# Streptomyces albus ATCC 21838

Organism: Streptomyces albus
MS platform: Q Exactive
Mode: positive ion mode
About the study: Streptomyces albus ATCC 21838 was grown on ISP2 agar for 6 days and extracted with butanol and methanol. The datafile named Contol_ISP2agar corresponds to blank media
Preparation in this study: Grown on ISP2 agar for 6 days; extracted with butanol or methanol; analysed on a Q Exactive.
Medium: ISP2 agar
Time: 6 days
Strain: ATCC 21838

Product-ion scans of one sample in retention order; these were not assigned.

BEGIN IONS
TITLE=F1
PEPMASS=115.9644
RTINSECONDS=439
88.076 9
92.949 100
93.037 22
115.964 98
END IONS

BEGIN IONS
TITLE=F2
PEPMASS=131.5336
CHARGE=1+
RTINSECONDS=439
86.097 7
88.005 100
97.010 31
115.964 25
116.973 4
121.966 6
END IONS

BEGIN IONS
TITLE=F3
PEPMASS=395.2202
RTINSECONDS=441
158.995 52
173.011 84
174.990 58
177.006 50
187.026 31
189.006 100
203.021 34
313.167 43
331.178 86
349.188 30
END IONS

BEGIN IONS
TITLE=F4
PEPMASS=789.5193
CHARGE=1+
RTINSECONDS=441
184.073 17
265.141 14
279.156 21
433.256 26
515.333 25
529.312 56
533.344 66
753.489 52
771.492 44
789.511 100
END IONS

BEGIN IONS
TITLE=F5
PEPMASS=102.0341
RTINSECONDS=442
84.053 18
88.024 82
90.001 100
91.001 41
99.006 19
END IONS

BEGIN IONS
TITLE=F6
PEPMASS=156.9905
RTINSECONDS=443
92.949 7
115.964 100
133.975 19
END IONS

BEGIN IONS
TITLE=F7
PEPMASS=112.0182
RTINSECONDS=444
88.005 6
89.002 100
97.010 2
98.008 38
END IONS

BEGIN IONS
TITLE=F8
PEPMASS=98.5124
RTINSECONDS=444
81.070 12
87.005 100
90.948 10
96.010 9
END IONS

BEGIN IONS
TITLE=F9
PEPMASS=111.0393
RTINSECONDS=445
88.005 100
97.010 37
END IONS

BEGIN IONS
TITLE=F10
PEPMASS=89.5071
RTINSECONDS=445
86.506 3
87.005 100
END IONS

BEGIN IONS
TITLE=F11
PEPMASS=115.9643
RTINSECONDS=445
86.017 3
88.076 7
92.949 88
93.037 9
115.964 100
END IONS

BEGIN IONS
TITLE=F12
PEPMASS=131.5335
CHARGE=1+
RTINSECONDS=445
86.097 7
88.005 100
97.010 29
115.964 25
116.972 5
121.966 6
END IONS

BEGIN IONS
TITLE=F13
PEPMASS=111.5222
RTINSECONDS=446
88.005 100
89.002 49
97.010 29
98.008 17
END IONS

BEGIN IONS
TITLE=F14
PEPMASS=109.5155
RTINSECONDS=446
81.071 4
85.007 7
86.007 7
87.005 100
90.948 5
96.010 5
END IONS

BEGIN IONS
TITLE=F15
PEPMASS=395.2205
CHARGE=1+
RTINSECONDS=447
158.995 53
173.011 98
174.990 61
177.005 65
187.026 37
189.006 100
203.021 41
313.167 32
331.178 70
349.188 33
END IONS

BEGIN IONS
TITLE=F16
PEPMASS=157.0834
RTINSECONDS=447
92.949 5
115.964 100
133.975 18
139.112 4
157.084 28
END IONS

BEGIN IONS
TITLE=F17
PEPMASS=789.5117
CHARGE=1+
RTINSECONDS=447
433.256 11
447.272 12
497.323 9
515.334 21
529.352 23
533.344 15
547.362 10
753.490 100
771.501 75
789.511 21
END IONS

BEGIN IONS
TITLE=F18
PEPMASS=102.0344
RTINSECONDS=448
85.029 9
88.024 77
90.001 100
91.001 15
95.005 8
99.006 19
END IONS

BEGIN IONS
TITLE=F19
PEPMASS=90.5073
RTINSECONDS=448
84.946 9
88.005 100
END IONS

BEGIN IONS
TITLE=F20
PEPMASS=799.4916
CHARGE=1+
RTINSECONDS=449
184.073 22
287.123 54
387.211 100
435.271 60
535.360 11
799.499 7
END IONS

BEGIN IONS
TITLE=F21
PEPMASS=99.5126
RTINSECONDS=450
81.071 4
83.086 3
84.946 3
88.005 100
97.010 32
END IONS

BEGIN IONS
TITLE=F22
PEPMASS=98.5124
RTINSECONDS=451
81.070 18
87.005 100
90.948 12
96.010 3
END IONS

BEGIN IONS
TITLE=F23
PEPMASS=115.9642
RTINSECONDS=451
88.076 5
92.949 86
92.999 6
93.037 7
115.964 100
END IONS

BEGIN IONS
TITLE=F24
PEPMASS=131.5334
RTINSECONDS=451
86.097 4
88.005 100
97.010 30
100.015 2
115.964 26
116.972 5
121.966 6
END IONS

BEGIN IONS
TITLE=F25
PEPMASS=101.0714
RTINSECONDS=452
83.050 41
84.090 7
89.002 100
90.001 34
98.008 38
99.006 4
101.071 53
END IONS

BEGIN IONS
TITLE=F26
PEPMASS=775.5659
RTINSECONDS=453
184.073 24
265.141 27
415.244 31
433.255 54
497.322 17
515.334 36
533.341 44
535.325 17
739.475 87
757.483 100
END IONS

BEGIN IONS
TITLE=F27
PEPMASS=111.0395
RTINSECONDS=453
88.005 100
97.010 37
END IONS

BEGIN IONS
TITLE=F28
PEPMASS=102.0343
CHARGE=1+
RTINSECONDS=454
88.024 53
90.001 100
91.001 57
99.006 20
END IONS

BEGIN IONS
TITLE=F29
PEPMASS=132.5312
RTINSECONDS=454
86.097 20
88.005 9
88.022 3
89.002 100
98.008 32
100.015 4
101.011 3
115.964 3
117.960 26
118.968 6
END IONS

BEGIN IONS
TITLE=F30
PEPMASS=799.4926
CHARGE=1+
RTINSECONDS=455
184.073 15
287.123 48
387.212 100
435.271 65
535.358 9
799.492 7
END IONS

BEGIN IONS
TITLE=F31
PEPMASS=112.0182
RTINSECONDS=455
88.005 6
89.002 100
98.008 42
END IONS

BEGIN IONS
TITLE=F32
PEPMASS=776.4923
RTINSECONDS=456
184.073 42
432.244 13
433.248 21
434.254 14
532.333 12
533.335 20
534.339 24
740.476 23
758.481 59
776.490 100
END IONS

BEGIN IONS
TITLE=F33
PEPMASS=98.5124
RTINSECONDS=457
81.070 19
87.005 100
90.948 10
96.010 4
END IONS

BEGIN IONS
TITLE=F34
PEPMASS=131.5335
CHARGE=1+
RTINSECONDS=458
86.097 5
88.005 100
97.010 30
115.964 28
116.972 4
121.966 6
END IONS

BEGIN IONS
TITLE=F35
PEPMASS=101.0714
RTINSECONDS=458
83.050 32
84.090 5
89.002 100
90.001 27
98.008 33
99.007 7
101.071 52
END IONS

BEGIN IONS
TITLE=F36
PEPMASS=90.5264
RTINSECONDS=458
84.946 8
88.005 100
END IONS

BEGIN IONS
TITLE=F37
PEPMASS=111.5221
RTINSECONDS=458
88.005 100
89.002 53
97.010 33
98.008 18
END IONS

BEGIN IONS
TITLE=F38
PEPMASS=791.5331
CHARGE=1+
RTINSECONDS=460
184.073 26
279.156 16
435.271 34
449.246 14
517.351 13
535.360 33
549.339 8
755.506 33
773.508 36
791.524 100
END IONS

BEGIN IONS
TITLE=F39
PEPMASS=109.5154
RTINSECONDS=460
81.070 5
85.007 15
86.007 5
87.005 100
90.948 3
96.010 5
END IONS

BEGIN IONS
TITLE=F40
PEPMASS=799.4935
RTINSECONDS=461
184.073 27
185.076 2
287.123 55
387.211 100
435.271 62
535.361 10
799.488 7
END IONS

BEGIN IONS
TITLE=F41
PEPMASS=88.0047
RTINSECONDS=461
85.008 99
88.005 100
END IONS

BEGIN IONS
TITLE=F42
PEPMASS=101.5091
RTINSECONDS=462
83.050 40
84.089 5
88.024 4
90.001 100
98.007 5
99.006 25
END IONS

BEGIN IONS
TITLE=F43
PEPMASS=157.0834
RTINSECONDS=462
92.949 6
111.081 2
115.964 100
133.975 14
139.112 3
157.084 29
END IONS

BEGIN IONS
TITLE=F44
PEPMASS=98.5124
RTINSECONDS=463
81.070 21
87.005 100
90.948 16
96.010 6
END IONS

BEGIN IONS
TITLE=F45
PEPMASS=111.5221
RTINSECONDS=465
88.005 100
89.002 48
97.010 27
98.008 14
END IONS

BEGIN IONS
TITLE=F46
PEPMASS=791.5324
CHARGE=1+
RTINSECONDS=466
184.073 24
279.156 14
435.271 38
499.339 12
517.349 24
531.368 13
535.361 30
755.506 100
773.515 83
791.523 83
END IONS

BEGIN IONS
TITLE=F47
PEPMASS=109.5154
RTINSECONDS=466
81.070 5
85.007 12
86.007 8
87.005 100
90.948 2
96.010 7
END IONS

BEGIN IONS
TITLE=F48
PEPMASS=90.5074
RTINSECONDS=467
84.946 7
88.005 100
88.507 2
END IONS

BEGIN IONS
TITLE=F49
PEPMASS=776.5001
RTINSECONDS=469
184.073 100
265.141 17
416.248 19
434.258 16
516.337 28
534.349 15
536.326 17
740.479 91
758.488 71
776.500 25
END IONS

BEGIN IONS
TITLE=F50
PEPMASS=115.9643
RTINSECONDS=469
92.948 73
93.037 9
99.122 5
105.029 4
115.964 100
END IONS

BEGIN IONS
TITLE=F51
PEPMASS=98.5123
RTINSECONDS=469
81.070 27
87.005 100
90.948 9
96.010 6
END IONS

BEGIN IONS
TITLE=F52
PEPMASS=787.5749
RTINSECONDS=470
235.169 11
265.141 11
279.157 20
379.247 7
413.230 34
431.240 100
513.318 22
531.329 96
545.345 23
769.485 74
END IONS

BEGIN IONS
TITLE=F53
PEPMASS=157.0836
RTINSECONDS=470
92.949 3
97.065 2
115.964 100
116.972 2
133.975 18
139.112 3
157.084 37
END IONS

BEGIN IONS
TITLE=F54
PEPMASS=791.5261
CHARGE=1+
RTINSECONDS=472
184.073 29
279.157 14
435.271 39
449.252 17
517.349 14
531.263 28
535.361 32
755.507 75
773.514 65
791.524 100
END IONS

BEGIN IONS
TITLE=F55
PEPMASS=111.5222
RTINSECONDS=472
88.005 100
89.002 54
97.010 30
98.008 16
END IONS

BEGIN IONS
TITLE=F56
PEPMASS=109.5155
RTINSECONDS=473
81.071 4
85.007 11
86.007 3
87.005 100
90.948 2
96.010 4
END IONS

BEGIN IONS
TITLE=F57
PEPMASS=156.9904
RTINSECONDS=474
92.949 3
97.101 4
111.080 2
115.964 100
133.975 15
139.112 3
END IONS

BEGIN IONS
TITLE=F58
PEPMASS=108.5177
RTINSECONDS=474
81.070 32
85.007 100
86.007 32
88.005 18
102.088 16
END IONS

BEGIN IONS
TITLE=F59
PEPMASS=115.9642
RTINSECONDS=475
88.076 6
92.949 66
93.037 9
105.037 5
115.964 100
END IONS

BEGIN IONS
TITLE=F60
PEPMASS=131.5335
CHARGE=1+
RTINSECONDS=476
86.097 6
88.005 100
97.010 31
115.964 26
116.972 4
121.966 10
END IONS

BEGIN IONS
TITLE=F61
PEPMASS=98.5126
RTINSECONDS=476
81.071 34
87.004 100
90.948 7
END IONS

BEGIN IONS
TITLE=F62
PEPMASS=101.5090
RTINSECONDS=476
83.050 68
84.089 11
90.001 100
99.006 45
END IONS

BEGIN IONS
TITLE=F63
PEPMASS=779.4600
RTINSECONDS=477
265.141 8
287.123 100
387.211 48
415.246 39
436.272 7
515.334 28
537.315 83
743.497 50
761.509 41
779.469 19
END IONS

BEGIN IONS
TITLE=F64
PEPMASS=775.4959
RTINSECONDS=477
184.073 48
265.141 29
365.229 19
415.246 42
433.258 34
515.334 42
535.325 33
739.475 100
757.485 84
775.492 36
END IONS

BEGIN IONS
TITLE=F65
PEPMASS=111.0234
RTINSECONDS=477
88.005 100
97.010 40
END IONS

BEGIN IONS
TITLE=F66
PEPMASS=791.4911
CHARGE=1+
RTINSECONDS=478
184.073 39
265.141 19
435.272 50
449.248 85
517.347 17
531.260 15
535.360 41
549.339 37
755.505 84
773.497 100
END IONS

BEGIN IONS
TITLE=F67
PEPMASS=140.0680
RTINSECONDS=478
98.962 12
114.089 2
116.972 100
140.068 89
END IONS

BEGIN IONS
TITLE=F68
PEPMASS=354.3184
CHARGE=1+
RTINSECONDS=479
93.037 60
95.016 87
107.052 24
117.073 86
121.068 13
131.089 100
135.084 19
145.104 15
147.083 24
313.292 19
END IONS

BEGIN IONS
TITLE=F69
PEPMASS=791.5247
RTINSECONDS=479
184.073 56
265.140 16
279.157 20
435.271 50
449.247 86
517.350 18
535.361 51
549.337 44
755.505 80
773.496 100
END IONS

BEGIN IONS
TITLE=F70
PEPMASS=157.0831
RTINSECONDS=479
92.949 4
111.081 2
115.964 100
117.943 3
133.975 15
157.084 47
END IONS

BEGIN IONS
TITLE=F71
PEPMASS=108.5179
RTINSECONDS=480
81.070 72
85.007 100
86.006 32
END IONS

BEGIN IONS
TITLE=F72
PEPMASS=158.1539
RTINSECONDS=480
102.092 23
132.121 1
158.154 100
END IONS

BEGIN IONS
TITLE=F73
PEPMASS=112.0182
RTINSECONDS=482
88.005 6
89.002 100
98.008 34
END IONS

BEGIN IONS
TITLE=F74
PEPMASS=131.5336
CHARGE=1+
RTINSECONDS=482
86.097 3
88.005 100
97.010 30
115.964 28
116.972 6
121.966 5
END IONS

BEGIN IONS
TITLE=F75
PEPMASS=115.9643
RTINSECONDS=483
88.076 11
92.948 83
93.037 8
115.964 100
END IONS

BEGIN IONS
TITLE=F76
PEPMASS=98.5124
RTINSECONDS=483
81.070 29
87.005 100
90.948 12
END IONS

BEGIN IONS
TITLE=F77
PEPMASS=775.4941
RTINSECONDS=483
184.073 81
265.141 30
365.229 24
415.247 26
433.253 25
515.332 30
535.323 74
739.476 100
757.489 74
775.504 50
END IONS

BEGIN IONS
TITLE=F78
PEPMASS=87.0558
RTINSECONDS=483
85.008 5
87.056 100
END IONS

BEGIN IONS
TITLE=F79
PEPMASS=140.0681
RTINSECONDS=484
98.962 12
116.972 100
140.068 57
END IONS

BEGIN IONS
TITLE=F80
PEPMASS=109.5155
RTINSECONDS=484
81.070 9
85.007 16
86.007 6
87.005 100
96.010 3
102.054 3
END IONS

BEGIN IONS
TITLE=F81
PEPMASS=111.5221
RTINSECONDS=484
88.005 100
89.002 51
97.010 27
98.008 14
END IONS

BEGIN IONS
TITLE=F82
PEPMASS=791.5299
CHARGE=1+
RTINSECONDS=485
184.073 34
279.156 15
435.271 34
449.253 8
517.351 7
531.362 5
535.360 33
755.506 36
773.513 39
791.526 100
END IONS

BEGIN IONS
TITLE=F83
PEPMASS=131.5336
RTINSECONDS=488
86.097 8
88.005 100
97.010 29
103.956 2
115.964 28
116.972 4
121.966 17
END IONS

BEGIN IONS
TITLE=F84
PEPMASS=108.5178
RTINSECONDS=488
81.070 100
82.062 36
85.007 92
86.007 67
88.005 54
END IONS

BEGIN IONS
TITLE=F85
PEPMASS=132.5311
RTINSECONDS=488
86.097 19
88.005 6
88.022 4
89.002 100
98.008 31
100.015 2
115.965 3
117.960 25
118.967 6
121.966 6
END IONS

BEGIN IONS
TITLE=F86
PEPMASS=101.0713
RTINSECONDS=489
83.050 7
84.089 7
89.002 40
90.001 12
96.878 1
98.008 13
99.006 3
101.071 100
END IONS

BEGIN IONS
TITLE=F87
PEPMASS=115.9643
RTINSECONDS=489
92.948 73
98.071 6
101.058 5
115.964 100
END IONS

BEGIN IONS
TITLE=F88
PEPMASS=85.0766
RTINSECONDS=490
85.040 76
85.048 100
85.066 22
85.076 67
END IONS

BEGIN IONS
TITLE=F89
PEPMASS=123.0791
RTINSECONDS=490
81.070 52
82.053 100
95.050 10
123.081 59
END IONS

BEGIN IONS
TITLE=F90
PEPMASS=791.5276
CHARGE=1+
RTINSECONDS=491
184.073 30
279.156 14
379.247 4
417.263 4
435.271 38
517.348 10
535.361 37
755.507 25
773.516 22
791.527 100
END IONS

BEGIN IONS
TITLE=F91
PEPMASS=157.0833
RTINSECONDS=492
92.948 3
115.964 100
133.975 15
139.111 3
157.084 89
END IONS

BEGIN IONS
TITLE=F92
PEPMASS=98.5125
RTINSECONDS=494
81.070 37
84.924 10
87.005 100
END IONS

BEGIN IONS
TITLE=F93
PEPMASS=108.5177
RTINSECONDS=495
80.050 31
81.070 61
85.007 100
86.007 49
88.005 55
END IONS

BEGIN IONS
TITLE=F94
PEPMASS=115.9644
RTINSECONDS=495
88.076 11
92.948 77
98.072 20
115.964 100
END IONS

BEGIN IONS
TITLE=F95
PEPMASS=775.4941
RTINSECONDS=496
184.073 64
265.142 28
365.230 18
415.245 32
433.254 26
515.334 43
533.345 28
535.324 65
739.475 100
757.489 89
END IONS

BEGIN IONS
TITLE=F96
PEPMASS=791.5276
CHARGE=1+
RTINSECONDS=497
184.073 26
185.077 5
279.157 16
379.247 4
435.271 37
517.350 8
535.360 38
755.506 16
773.516 17
791.526 100
END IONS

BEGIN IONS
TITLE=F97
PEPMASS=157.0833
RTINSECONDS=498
92.949 3
115.964 93
119.144 2
122.143 3
133.975 14
157.084 100
END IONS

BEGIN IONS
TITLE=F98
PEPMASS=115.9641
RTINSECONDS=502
92.949 87
115.964 100
END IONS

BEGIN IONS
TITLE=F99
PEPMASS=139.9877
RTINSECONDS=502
98.072 14
98.962 10
99.056 4
116.972 100
122.072 6
END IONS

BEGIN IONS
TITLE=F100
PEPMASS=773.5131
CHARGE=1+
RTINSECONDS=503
137.096 2
235.170 4
253.180 2
279.156 11
417.261 25
499.339 6
517.349 57
533.345 5
755.503 8
773.516 100
END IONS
